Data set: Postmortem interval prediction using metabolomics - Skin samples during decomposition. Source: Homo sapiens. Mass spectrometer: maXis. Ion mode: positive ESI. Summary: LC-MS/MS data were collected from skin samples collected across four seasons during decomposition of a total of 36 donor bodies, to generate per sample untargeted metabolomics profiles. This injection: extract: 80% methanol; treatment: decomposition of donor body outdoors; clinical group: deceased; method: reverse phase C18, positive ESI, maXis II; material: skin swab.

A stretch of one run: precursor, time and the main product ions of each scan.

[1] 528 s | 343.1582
mass/charge	Abund
111.1097	12
163.0768	100
164.0764	12
285.2773	7
298.2166	6
341.2828	6
341.3611	9

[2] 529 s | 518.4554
mass/charge	Abund
83.0877	56
124.0871	64
143.1020	78
149.1327	62
175.1487	100
241.1821	65
263.2450	70
402.2664	79
503.4116	93
516.3961	97

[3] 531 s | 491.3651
mass/charge	Abund
101.0649	73
107.0712	56
137.1336	100
173.1183	58
213.1610	65
307.2152	56
376.2919	55
457.3724	78
488.3702	94
489.3759	53

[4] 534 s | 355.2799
mass/charge	Abund
123.1153	14
187.0651	15
222.0614	10
223.0417	16
284.2814	11
319.1949	11
332.3004	11
353.2632	12
353.3199	10
355.2799	100

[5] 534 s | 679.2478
mass/charge	Abund
277.2187	6
323.3020	12
337.1049	50
338.1078	6
365.1335	100
366.1259	13
366.1407	12
439.2151	8
676.5166	14
677.5114	8

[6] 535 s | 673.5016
mass/charge	Abund
333.2015	5
335.2235	5
351.2817	4
393.3075	6
453.3531	5
545.3804	5
641.4785	5
671.3824	6
671.4846	8
673.5001	100

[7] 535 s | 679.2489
mass/charge	Abund
337.0584	10
337.1072	57
338.1064	17
365.1329	100
366.1330	27
675.5192	9
676.5041	26
676.5496	12
677.4837	10
677.5291	14

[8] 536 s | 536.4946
mass/charge	Abund
126.1281	31
253.1768	28
254.1825	44
254.2551	30
300.2949	27
323.2901	37
518.4918	35
533.4113	55
534.4166	27
536.5016	100

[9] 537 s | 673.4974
mass/charge	Abund
131.0839	7
323.2938	8
391.2323	8
445.2818	5
505.3544	7
545.3874	6
585.3906	5
658.5045	6
671.4709	41
673.5043	100

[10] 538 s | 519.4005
mass/charge	Abund
107.0438	3
119.0870	4
197.1372	3
235.1243	6
236.1101	3
265.2274	3
328.3993	3
498.4456	5
517.3947	12
519.4012	100

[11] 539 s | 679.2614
mass/charge	Abund
323.2918	9
337.1013	42
338.1238	12
365.0880	18
365.1356	100
366.0947	7
366.1322	20
367.2437	7
676.5295	17
677.4906	7

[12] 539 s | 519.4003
mass/charge	Abund
95.0823	4
169.0822	3
236.1952	3
273.2021	3
283.1541	3
296.1959	3
417.0323	3
517.3723	3
517.3983	3
519.4022	100

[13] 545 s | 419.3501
mass/charge	Abund
95.0803	7
124.1207	5
137.0958	4
153.0179	4
153.0503	34
167.0704	8
223.1302	4
239.1478	6
305.2953	5
419.3462	100

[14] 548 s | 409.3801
mass/charge	Abund
93.0673	21
95.0812	13
105.0681	15
123.1219	15
124.1245	15
137.1352	14
217.1900	13
271.2301	13
325.2916	14
409.3824	100

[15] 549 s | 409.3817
mass/charge	Abund
121.1032	21
147.1147	13
149.1218	15
163.1468	15
187.1449	11
189.1680	13
217.2010	12
259.2407	13
339.2879	13
409.3756	100

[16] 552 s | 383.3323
mass/charge	Abund
147.1039	21
161.0983	19
173.0723	20
193.0812	18
215.1715	17
325.3081	18
329.1641	18
338.3311	23
381.3695	15
383.3268	100

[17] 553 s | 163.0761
mass/charge	Abund
163.0434	24
163.0752	100
163.1378	9

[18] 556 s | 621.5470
mass/charge	Abund
321.2810	23
323.2401	11
323.2944	100
324.3052	30
337.2675	33
603.5006	11
603.5416	15
619.4435	16
619.4855	10
619.5331	12

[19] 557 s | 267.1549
mass/charge	Abund
185.1049	10
206.1878	12
213.1219	10
233.0688	13
241.9689	14
249.1600	11
249.1840	7
265.1530	7
267.1546	100

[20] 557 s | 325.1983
mass/charge	Abund
123.1087	59
156.9930	70
168.9226	31
170.1604	90
221.1159	34
288.1143	100
321.7212	32

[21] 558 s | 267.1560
mass/charge	Abund
183.1283	13
249.1004	36
249.1450	100
249.2005	30
250.1464	24
251.2060	35

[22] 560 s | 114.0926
mass/charge	Abund
114.0632	26
114.0932	100
114.3025	5

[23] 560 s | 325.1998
mass/charge	Abund
161.0973	100
179.1217	64
213.0525	85
263.2054	64
269.0464	91

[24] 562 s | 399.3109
mass/charge	Abund
105.0377	13
189.1368	11
338.0417	9
375.7739	5
397.2500	7
397.2842	14
397.3096	12
397.3456	24
399.3085	100

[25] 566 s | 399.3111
mass/charge	Abund
189.1574	20
205.1021	16
213.1576	20
243.2226	31
285.2149	30
337.1103	22
351.1787	29
353.1622	31
397.3203	95
397.3423	100

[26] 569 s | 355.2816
mass/charge	Abund
163.0676	65
222.0543	100
223.1352	35
321.2769	29
337.2668	48
338.2798	48
353.2522	74

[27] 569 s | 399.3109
mass/charge	Abund
163.0673	11
173.1304	7
229.1014	8
299.1532	9
355.1932	9
397.2493	11
397.3465	45
399.3067	100

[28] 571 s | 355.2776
mass/charge	Abund
213.2106	7
279.2151	6
296.2143	6
353.2749	8
355.2818	100

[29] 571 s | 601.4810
mass/charge	Abund
261.1133	5
317.2031	5
319.1876	7
319.2239	19
320.2172	4
365.1370	17
366.1524	4
599.4295	8
599.4791	20
601.4778	100

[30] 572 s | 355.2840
mass/charge	Abund
133.0999	10
169.0465	13
229.1513	17
280.2079	18
319.2689	13
353.2098	11
353.2584	10
355.2818	100

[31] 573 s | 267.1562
mass/charge	Abund
148.1165	7
249.1192	10
267.1580	100

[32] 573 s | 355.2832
mass/charge	Abund
187.0410	10
255.1404	5
265.8886	10
269.2655	6
337.2300	7
355.2794	100

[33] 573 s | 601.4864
mass/charge	Abund
151.1287	5
283.2578	7
319.2249	17
320.2139	7
325.2479	6
337.1017	5
365.1368	35
599.4315	9
599.4818	13
601.4829	100

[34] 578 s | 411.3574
mass/charge	Abund
107.0452	5
110.0662	6
137.1292	6
149.0483	5
149.1012	6
163.1505	5
164.1140	7
175.1178	7
285.2607	6
411.3568	100

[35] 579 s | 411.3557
mass/charge	Abund
111.1191	82
148.0632	70
175.1053	85
178.1072	61
178.1510	59
215.1666	100
269.1910	70
275.2746	75
396.3040	83
409.3683	41

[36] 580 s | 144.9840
mass/charge	Abund
121.9651	100

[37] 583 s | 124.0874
mass/charge	Abund
97.0765	4
124.0867	100

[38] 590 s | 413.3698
mass/charge	Abund
83.0424	20
97.0550	46
171.1037	19
189.1400	18
203.1767	21
235.2385	17
245.1933	21
255.2234	22
385.2604	20
413.3747	100

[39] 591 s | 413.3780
mass/charge	Abund
109.0691	100
163.0328	46
191.1438	23
213.1718	42
229.1936	27
260.1461	24
329.2818	18
331.1804	35
395.3830	23
411.3747	70

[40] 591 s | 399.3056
mass/charge	Abund
93.0641	9
219.0625	6
228.1933	9
229.1402	10
282.2755	6
340.2010	12
399.3031	100

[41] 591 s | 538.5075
mass/charge	Abund
236.2367	11
252.2444	15
252.2671	23
264.1854	17
264.2681	96
265.2679	21
282.2565	12
282.2824	18
520.5031	100
521.4978	43

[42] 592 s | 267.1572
mass/charge	Abund
124.0847	100
249.1209	95
249.1431	63
250.1151	68
251.1991	85
265.2695	28

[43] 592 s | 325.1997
mass/charge	Abund
99.0467	15
149.0988	14
168.1495	13
175.0774	11
233.8971	10
243.8862	11
261.1920	13
287.0920	10
323.1831	13
325.2016	100

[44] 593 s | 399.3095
mass/charge	Abund
181.1704	7
198.0903	10
204.0614	8
270.2022	6
315.1913	10
337.1065	25
374.1363	5
397.1865	9
397.4042	7
399.3089	100

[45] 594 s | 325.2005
mass/charge	Abund
170.0290	8
177.0835	10
279.8893	11
303.9161	3
307.2503	10
325.1974	100

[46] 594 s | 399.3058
mass/charge	Abund
148.1031	8
194.0260	7
292.1457	7
337.1101	17
338.1113	7
338.3165	10
369.1555	10
397.1561	9
397.3509	9
399.3098	100

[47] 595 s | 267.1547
mass/charge	Abund
249.1386	14
267.1524	100

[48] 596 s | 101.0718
mass/charge	Abund
100.9938	13
101.0498	10
101.0704	100
101.1014	9

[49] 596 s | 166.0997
mass/charge	Abund
123.0926	17
124.0881	26
148.0739	10
149.0856	7
166.0980	100

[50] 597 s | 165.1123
mass/charge	Abund
142.9717	12
149.0792	9
150.0901	13
165.1114	100

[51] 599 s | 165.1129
mass/charge	Abund
84.9561	33
102.9730	20
105.0167	19
105.0348	33
125.9714	16
143.9966	39
150.9594	20
162.0075	100
163.0205	14
165.1167	58

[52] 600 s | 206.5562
mass/charge	Abund
81.0344	17
84.9632	19
104.9882	16
105.0343	100
125.9636	17
125.9821	16
126.9811	14
143.9967	42
162.0124	31
200.9865	31
